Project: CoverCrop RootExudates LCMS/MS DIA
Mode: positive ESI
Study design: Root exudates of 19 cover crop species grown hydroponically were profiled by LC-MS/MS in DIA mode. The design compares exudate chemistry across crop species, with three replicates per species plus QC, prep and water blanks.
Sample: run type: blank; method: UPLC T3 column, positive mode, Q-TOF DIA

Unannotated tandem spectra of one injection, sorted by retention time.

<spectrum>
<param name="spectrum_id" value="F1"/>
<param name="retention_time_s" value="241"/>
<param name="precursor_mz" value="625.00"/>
<mz_values>84.960 89.060 91.055 96.960 96.967 97.969 98.962 100.076 116.976 133.085 140.067 201.047 202.049 229.141 279.094 280.098 301.077 317.156 363.201 377.183 405.172 481.262 482.266 483.266 491.321 492.329 495.241 497.235 507.315 508.319 520.343 523.236 524.243 583.293 619.416 620.418</mz_values>
<intensity_values>65 3 6 7 6 16 5 5 6 5 7 30 3 5 34 7 9 3 4 4 4 100 18 4 18 4 19 3 50 12 5 25 5 10 21 5</intensity_values>
</spectrum>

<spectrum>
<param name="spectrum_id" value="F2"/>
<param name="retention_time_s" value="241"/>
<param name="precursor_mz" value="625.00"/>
<mz_values>84.960 91.055 96.961 97.969 98.962 100.077 110.010 116.979 133.086 140.069 201.047 202.050 229.141 279.093 280.096 301.077 336.226 363.193 405.173 481.262 482.267 483.273 489.304 491.320 492.324 495.241 496.246 497.241 507.315 508.319 520.349 523.237 524.238 583.291 619.415 620.415</mz_values>
<intensity_values>60 4 11 16 5 6 3 6 5 7 34 4 5 32 6 10 4 4 6 100 21 3 4 18 5 19 5 3 45 10 7 35 6 10 21 6</intensity_values>
</spectrum>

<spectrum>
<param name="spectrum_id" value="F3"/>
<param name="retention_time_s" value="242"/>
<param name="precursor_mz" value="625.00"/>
<mz_values>84.960 89.059 96.961 97.970 98.962 100.076 116.977 117.936 133.087 135.043 140.068 201.046 202.050 229.141 279.094 280.098 301.075 405.172 433.204 481.262 482.267 483.272 489.302 491.320 492.325 495.240 496.246 507.315 508.318 520.347 523.237 524.238 583.292 584.298 619.416 620.422</mz_values>
<intensity_values>67 4 9 19 5 6 7 4 5 4 8 31 4 4 35 7 9 7 4 100 17 3 4 19 5 18 3 46 11 6 34 5 11 4 22 6</intensity_values>
</spectrum>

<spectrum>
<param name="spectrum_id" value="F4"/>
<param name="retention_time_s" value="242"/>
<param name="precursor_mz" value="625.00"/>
<mz_values>72.938 77.039 84.960 96.962 97.969 98.963 100.077 116.976 125.988 133.086 140.069 201.046 202.051 229.140 279.094 280.098 301.074 336.226 373.149 405.176 419.191 433.203 481.261 482.264 483.266 491.320 492.324 495.242 507.315 508.318 520.348 523.235 524.238 583.295 619.416 620.418</mz_values>
<intensity_values>3 4 74 11 17 6 5 6 4 5 11 38 4 4 37 5 9 3 6 9 3 4 100 16 3 22 6 16 48 8 8 32 5 10 29 10</intensity_values>
</spectrum>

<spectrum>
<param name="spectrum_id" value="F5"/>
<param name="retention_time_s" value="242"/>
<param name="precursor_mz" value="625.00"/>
<mz_values>84.960 91.055 96.961 97.969 98.961 100.076 110.009 116.977 133.085 140.068 196.113 201.047 202.049 229.140 263.129 279.094 280.097 301.076 373.148 405.170 481.262 482.266 483.271 489.305 491.320 492.323 495.241 497.237 507.316 508.319 520.348 523.237 524.242 583.294 619.415 620.420</mz_values>
<intensity_values>69 5 9 16 5 5 4 6 4 9 4 35 4 4 3 40 6 11 6 4 100 19 4 3 30 7 18 4 44 12 9 17 4 12 29 9</intensity_values>
</spectrum>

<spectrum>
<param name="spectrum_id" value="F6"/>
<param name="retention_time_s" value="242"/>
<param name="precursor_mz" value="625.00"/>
<mz_values>77.039 84.960 91.059 96.962 97.969 100.075 110.010 116.976 125.986 133.086 140.069 201.047 202.050 229.141 279.093 280.097 301.075 336.228 373.147 405.175 481.262 482.267 483.267 489.308 491.321 492.326 495.241 496.245 497.235 507.316 508.320 520.348 523.236 583.294 619.415 620.418</mz_values>
<intensity_values>3 51 2 6 13 3 3 4 2 5 5 23 3 3 24 4 7 3 4 3 100 18 3 3 26 6 14 3 3 31 7 6 7 8 25 7</intensity_values>
</spectrum>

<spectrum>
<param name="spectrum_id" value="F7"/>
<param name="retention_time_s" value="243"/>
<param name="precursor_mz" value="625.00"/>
<mz_values>84.960 89.060 91.055 96.960 97.969 98.962 100.075 116.977 133.086 140.068 201.046 229.143 279.093 280.096 301.076 373.148 459.282 481.261 482.266 483.266 491.320 492.320 495.241 496.247 497.239 507.315 508.321 520.346 523.236 583.294 619.416 620.419</mz_values>
<intensity_values>36 3 2 4 9 2 2 2 3 4 16 3 17 2 6 3 2 100 20 3 24 5 13 3 4 21 4 4 3 5 21 7</intensity_values>
</spectrum>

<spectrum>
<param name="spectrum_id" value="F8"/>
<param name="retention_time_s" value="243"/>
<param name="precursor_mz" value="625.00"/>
<mz_values>84.960 89.060 96.961 97.969 133.086 140.068 201.046 229.141 279.094 301.076 336.228 459.283 481.262 482.265 483.265 491.321 492.323 495.241 496.244 497.238 507.315 508.320 520.348 583.293 619.415 620.418</mz_values>
<intensity_values>28 2 3 7 5 3 14 2 15 5 3 3 100 18 3 19 5 18 3 3 16 4 4 5 20 6</intensity_values>
</spectrum>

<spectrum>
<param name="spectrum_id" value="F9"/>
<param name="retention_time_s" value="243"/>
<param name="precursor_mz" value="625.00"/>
<mz_values>84.960 89.060 91.055 96.962 97.969 100.077 116.978 133.086 140.070 201.047 279.094 280.096 301.076 336.226 373.148 459.282 481.262 482.266 483.269 491.320 492.325 495.241 496.246 497.237 507.314 508.317 517.225 520.349 583.292 619.415 620.418</mz_values>
<intensity_values>29 2 2 4 8 2 3 5 3 14 15 3 5 3 3 3 100 19 3 21 5 25 5 4 21 5 3 4 7 24 8</intensity_values>
</spectrum>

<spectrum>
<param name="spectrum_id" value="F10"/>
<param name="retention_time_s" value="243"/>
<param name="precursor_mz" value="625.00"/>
<mz_values>77.039 84.960 89.060 91.055 96.962 97.969 98.962 100.076 116.976 133.086 140.069 201.047 229.141 279.094 280.097 301.076 336.225 373.148 479.321 481.262 482.266 483.270 491.321 492.326 495.241 496.245 497.238 507.315 508.318 509.224 517.223 520.347 583.294 584.301 619.415 620.418</mz_values>
<intensity_values>2 37 3 3 6 10 3 3 3 5 5 18 4 19 4 6 3 5 2 100 20 3 24 5 30 5 4 41 7 2 4 6 10 2 37 13</intensity_values>
</spectrum>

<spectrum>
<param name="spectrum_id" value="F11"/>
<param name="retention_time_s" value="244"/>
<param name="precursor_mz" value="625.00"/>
<mz_values>84.960 91.055 96.961 97.969 98.963 100.077 116.977 133.086 140.069 201.046 229.142 279.093 280.098 301.076 336.224 373.147 419.192 479.320 481.262 482.266 483.267 491.320 492.323 495.242 496.246 497.233 507.315 508.318 509.219 509.324 517.224 520.349 523.244 583.294 619.415 620.418</mz_values>
<intensity_values>62 5 8 16 6 4 5 5 8 29 5 31 7 10 5 9 4 4 100 17 4 32 8 43 7 4 91 22 4 4 4 9 3 15 71 19</intensity_values>
</spectrum>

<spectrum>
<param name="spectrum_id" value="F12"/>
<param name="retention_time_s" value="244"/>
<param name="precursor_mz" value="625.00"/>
<mz_values>77.039 84.960 91.055 96.962 97.969 98.962 100.076 116.976 140.069 197.049 201.047 202.051 210.149 229.142 279.093 280.097 301.075 373.148 419.189 479.320 481.262 482.267 491.321 492.325 495.240 496.248 507.315 508.319 509.221 509.324 520.348 523.284 529.294 583.297 619.415 620.419</mz_values>
<intensity_values>3 51 4 7 13 4 3 4 7 3 27 4 3 3 28 4 7 8 4 3 43 8 27 5 23 4 100 26 4 5 9 4 3 11 67 18</intensity_values>
</spectrum>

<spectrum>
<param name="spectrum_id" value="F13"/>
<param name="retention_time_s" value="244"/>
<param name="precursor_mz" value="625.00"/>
<mz_values>77.039 84.960 91.054 96.961 97.969 98.962 100.075 116.973 118.086 140.069 201.046 202.049 229.142 279.093 280.097 301.076 373.148 419.190 479.322 481.264 482.265 485.335 491.321 492.326 495.241 507.315 508.319 509.319 520.347 521.354 523.242 529.297 583.293 619.415 620.418 621.421</mz_values>
<intensity_values>3 55 4 8 11 4 3 3 3 5 28 3 3 27 5 8 9 3 3 23 4 3 23 5 12 100 26 3 12 3 3 3 7 67 18 3</intensity_values>
</spectrum>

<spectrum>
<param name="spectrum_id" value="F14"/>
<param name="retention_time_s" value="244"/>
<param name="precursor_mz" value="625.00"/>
<mz_values>77.039 84.960 91.054 96.961 97.969 98.961 100.076 116.978 134.073 140.069 197.049 201.046 202.049 210.150 229.142 279.094 280.097 301.076 345.151 373.148 481.261 485.335 491.321 492.328 495.240 507.315 508.318 509.324 520.347 521.352 523.237 529.298 583.294 619.414 620.419 621.420</mz_values>
<intensity_values>4 71 5 9 17 4 6 7 3 8 5 32 3 3 6 36 5 9 4 15 13 4 29 7 6 100 24 5 25 6 3 4 7 96 29 5</intensity_values>
</spectrum>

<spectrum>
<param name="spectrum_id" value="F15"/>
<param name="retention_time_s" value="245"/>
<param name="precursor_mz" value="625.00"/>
<mz_values>77.039 84.960 91.055 96.962 97.968 98.962 100.077 100.933 100.957 110.010 116.976 117.934 118.087 125.988 140.069 141.960 197.049 201.047 202.053 229.143 279.094 280.097 301.077 336.226 373.148 477.308 491.322 492.327 507.315 508.322 520.348 521.351 523.241 619.416 620.419 621.418</mz_values>
<intensity_values>4 61 5 9 14 5 5 3 2 3 6 3 2 2 7 3 3 25 4 5 31 6 9 3 7 2 28 7 36 7 33 9 3 100 29 5</intensity_values>
</spectrum>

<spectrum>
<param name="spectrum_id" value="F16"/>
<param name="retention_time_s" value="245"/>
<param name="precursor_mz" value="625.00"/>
<mz_values>72.937 84.960 91.055 96.962 97.969 98.962 100.076 107.048 110.007 116.976 117.935 118.087 121.065 125.986 140.069 141.959 197.052 201.046 202.049 207.102 229.142 279.093 280.096 301.076 373.148 475.327 491.321 492.325 507.314 508.318 520.347 521.352 523.239 619.415 620.417 621.424</mz_values>
<intensity_values>3 64 5 8 13 4 5 3 2 4 2 3 3 3 7 3 3 30 3 2 6 29 5 9 5 4 34 9 14 4 30 8 3 100 33 6</intensity_values>
</spectrum>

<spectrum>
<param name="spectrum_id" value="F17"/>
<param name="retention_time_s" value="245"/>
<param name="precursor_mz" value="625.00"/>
<mz_values>77.039 84.960 91.056 96.962 97.969 98.962 100.077 110.007 113.965 115.055 116.976 117.935 125.989 140.068 141.959 174.031 197.048 201.047 202.048 229.143 279.094 280.100 301.076 317.155 475.327 477.307 491.321 492.323 507.315 509.258 520.348 521.348 523.231 619.415 620.419 621.419</mz_values>
<intensity_values>3 58 6 7 15 4 6 3 2 2 5 3 2 5 2 2 2 30 2 5 34 6 10 2 6 2 41 10 9 3 18 5 2 100 32 5</intensity_values>
</spectrum>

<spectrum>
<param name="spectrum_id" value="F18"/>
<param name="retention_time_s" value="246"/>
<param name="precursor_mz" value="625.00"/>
<mz_values>77.038 84.960 91.054 96.962 97.969 98.966 100.075 107.050 110.008 115.054 116.976 117.936 118.087 135.044 140.068 141.959 142.907 201.047 202.051 229.142 279.093 280.095 301.076 475.327 476.327 477.310 491.321 492.325 507.315 520.348 523.240 619.416 620.418 621.421</mz_values>
<intensity_values>2 56 5 8 14 3 3 2 2 3 5 3 2 3 7 3 3 28 4 5 31 4 9 17 3 2 35 10 3 10 5 100 29 6</intensity_values>
</spectrum>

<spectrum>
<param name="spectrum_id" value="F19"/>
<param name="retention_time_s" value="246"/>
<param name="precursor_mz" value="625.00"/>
<mz_values>72.937 77.040 84.960 91.055 96.961 97.969 98.966 100.077 110.008 115.055 116.977 125.985 135.044 140.069 141.960 142.908 197.048 201.046 202.050 229.143 279.095 280.098 301.076 453.346 475.327 476.326 477.309 491.321 492.325 509.253 520.346 523.237 576.378 619.415 620.418 621.422</mz_values>
<intensity_values>2 3 47 5 7 12 2 4 2 3 6 3 2 5 2 2 3 25 3 5 32 5 9 3 33 7 2 29 7 2 6 4 2 100 29 6</intensity_values>
</spectrum>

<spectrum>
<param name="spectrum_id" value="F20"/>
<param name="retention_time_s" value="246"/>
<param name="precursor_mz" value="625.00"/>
<mz_values>77.039 84.960 91.054 96.961 97.968 100.078 116.977 125.986 135.044 140.068 197.049 201.047 229.143 279.094 280.100 301.075 435.338 453.344 475.326 476.330 477.307 491.319 492.323 520.348 523.237 619.415 620.418 621.422</mz_values>
<intensity_values>2 37 3 5 9 3 2 2 2 4 2 21 4 20 4 6 3 4 43 11 2 14 4 2 6 100 32 6</intensity_values>
</spectrum>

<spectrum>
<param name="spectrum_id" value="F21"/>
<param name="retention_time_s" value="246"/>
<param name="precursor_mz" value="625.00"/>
<mz_values>84.960 96.962 97.969 98.962 100.077 116.976 140.068 201.047 279.094 280.096 301.077 435.335 453.344 475.326 476.329 491.320 523.239 619.416 620.419 621.422</mz_values>
<intensity_values>25 3 6 2 2 2 2 13 15 2 4 2 4 44 11 7 3 100 33 5</intensity_values>
</spectrum>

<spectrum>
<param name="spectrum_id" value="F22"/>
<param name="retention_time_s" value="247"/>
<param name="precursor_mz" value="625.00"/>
<mz_values>84.960 96.962 97.969 140.069 201.047 279.094 301.078 435.335 453.342 475.326 476.329 477.322 491.316 619.416 620.418 621.423</mz_values>
<intensity_values>17 2 4 2 9 10 3 3 3 40 10 2 3 100 31 6</intensity_values>
</spectrum>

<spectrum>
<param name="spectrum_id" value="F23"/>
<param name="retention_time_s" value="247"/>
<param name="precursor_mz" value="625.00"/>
<mz_values>84.960 96.961 97.968 201.046 279.094 301.075 435.331 453.344 475.326 476.328 619.416 620.418 621.421</mz_values>
<intensity_values>16 2 4 8 8 2 2 4 43 10 100 33 6</intensity_values>
</spectrum>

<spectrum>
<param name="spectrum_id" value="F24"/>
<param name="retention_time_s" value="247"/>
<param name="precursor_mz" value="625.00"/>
<mz_values>84.960 96.962 97.969 201.047 279.094 301.076 435.336 453.344 475.326 476.329 491.307 619.416 620.419 621.422</mz_values>
<intensity_values>18 3 4 9 11 3 3 5 55 13 2 100 31 6</intensity_values>
</spectrum>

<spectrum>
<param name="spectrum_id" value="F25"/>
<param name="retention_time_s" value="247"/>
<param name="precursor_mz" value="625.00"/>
<mz_values>84.960 91.055 96.962 97.970 98.963 140.069 201.047 279.094 301.076 435.334 453.346 475.326 476.329 477.337 619.416 620.419 621.421</mz_values>
<intensity_values>24 2 3 6 2 3 12 12 4 5 8 84 19 2 100 33 6</intensity_values>
</spectrum>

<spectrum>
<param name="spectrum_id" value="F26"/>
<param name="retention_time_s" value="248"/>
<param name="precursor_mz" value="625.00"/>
<mz_values>84.960 91.056 96.961 97.969 98.964 100.076 140.069 201.047 279.094 280.096 301.076 315.144 435.336 453.343 475.326 476.330 477.328 491.300 576.373 619.416 620.420 621.422</mz_values>
<intensity_values>29 2 4 6 3 2 3 15 15 2 4 2 5 10 100 24 2 2 3 78 25 4</intensity_values>
</spectrum>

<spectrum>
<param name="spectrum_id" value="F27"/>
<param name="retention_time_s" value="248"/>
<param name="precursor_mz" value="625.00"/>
<mz_values>84.960 96.962 97.970 98.963 100.076 140.069 201.047 229.142 279.094 280.098 301.077 435.333 453.345 475.326 476.329 477.332 491.306 576.374 619.416 620.420</mz_values>
<intensity_values>26 3 8 2 2 3 14 2 15 2 5 5 9 100 26 3 4 3 42 12</intensity_values>
</spectrum>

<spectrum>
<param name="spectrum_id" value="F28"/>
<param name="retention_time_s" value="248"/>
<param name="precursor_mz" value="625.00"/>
<mz_values>84.960 96.961 97.969 140.070 201.047 279.093 301.077 435.335 453.344 454.348 475.326 476.329 477.333 576.375 619.416 620.419</mz_values>
<intensity_values>22 3 5 3 11 12 3 6 10 2 100 27 3 2 16 5</intensity_values>
</spectrum>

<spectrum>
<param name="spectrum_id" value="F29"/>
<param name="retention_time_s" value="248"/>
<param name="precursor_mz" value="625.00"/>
<mz_values>84.960 97.969 201.047 279.094 301.076 435.333 453.345 454.346 475.326 476.329 477.330 491.305 619.415</mz_values>
<intensity_values>16 4 9 10 3 6 9 2 100 25 3 3 6</intensity_values>
</spectrum>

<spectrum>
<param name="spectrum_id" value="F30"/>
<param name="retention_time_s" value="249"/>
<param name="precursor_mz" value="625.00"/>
<mz_values>84.960 97.969 201.047 239.092 279.094 301.076 322.250 435.333 453.344 454.348 475.326 476.329 477.330 491.297 619.414</mz_values>
<intensity_values>14 3 8 2 8 2 2 6 9 2 100 25 3 2 2</intensity_values>
</spectrum>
